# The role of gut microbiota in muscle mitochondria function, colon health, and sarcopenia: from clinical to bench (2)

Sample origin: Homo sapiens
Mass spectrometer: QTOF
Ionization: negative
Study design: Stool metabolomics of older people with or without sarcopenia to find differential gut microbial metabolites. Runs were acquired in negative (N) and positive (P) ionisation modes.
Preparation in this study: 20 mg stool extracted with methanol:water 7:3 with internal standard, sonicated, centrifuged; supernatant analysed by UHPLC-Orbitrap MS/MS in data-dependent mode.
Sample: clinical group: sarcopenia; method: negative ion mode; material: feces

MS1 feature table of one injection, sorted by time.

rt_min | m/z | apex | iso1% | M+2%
3.25 | 370.147 | 5.8e2 | - | -
3.25 | 420.057 | 5.1e2 | - | -
3.25 | 519.901 | 4.2e2 | - | -
3.25 | 517.901 | 4.1e2 | - | -
3.26 | 369.110 | 8.2e2 | - | -
3.26 | 396.129 | 7.6e2 | - | -
3.26 | 343.129 | 6.6e2 | - | -
3.26 | 327.051 | 4.6e2 | - | -
3.28 | 357.214 | 6.2e2 | - | -
3.28 | 389.967 | 4.9e2 | - | -
3.28 | 351.993 | 8.1e2 | - | -
3.28 | 387.970 | 6.5e2 | - | -
3.28 | 243.081 | 6.4e2 | - | -
3.28 | 203.092 | 5.4e2 | - | -
3.28 | 353.990 | 5.1e2 | - | -
3.28 | 197.903 | 4.1e2 | - | -
3.29 | 135.046 | 1.3e3 | - | -
3.29 | 330.203 | 4.9e2 | - | -
3.29 | 305.914 | 4.7e2 | - | -
3.29 | 393.893 | 4.4e2 | - | -
3.29 | 307.912 | 3.6e2 | - | -
3.29 | 166.866 | 3.5e2 | - | -
3.31 | 203.832 | 4.0e2 | - | -
3.31 | 329.065 | 3.9e2 | - | -
3.32 | 269.102 | 1.0e3 | - | -
3.32 | 385.059 | 8.1e2 | - | -
3.32 | 217.107 | 7.6e2 | - | -
3.32 | 300.192 | 3.8e2 | - | -
3.32 | 198.907 | 3.8e2 | - | -
3.32 | 203.886 | 3.4e2 | - | -
3.33 | 295.051 | 4.0e2 | - | -
3.33 | 232.975 | 2.8e2 | - | -
3.33 | 345.098 | 1.1e3 | - | -
3.33 | 137.025 | 7.7e2 | - | -
3.33 | 189.858 | 3.8e2 | - | -
3.34 | 159.066 | 6.8e2 | - | -
3.34 | 490.229 | 5.2e2 | - | -
3.35 | 361.128 | 1.8e3 | 23 | -
3.35 | 307.085 | 9.0e2 | - | -
3.36 | 121.029 | 1.0e3 | - | -
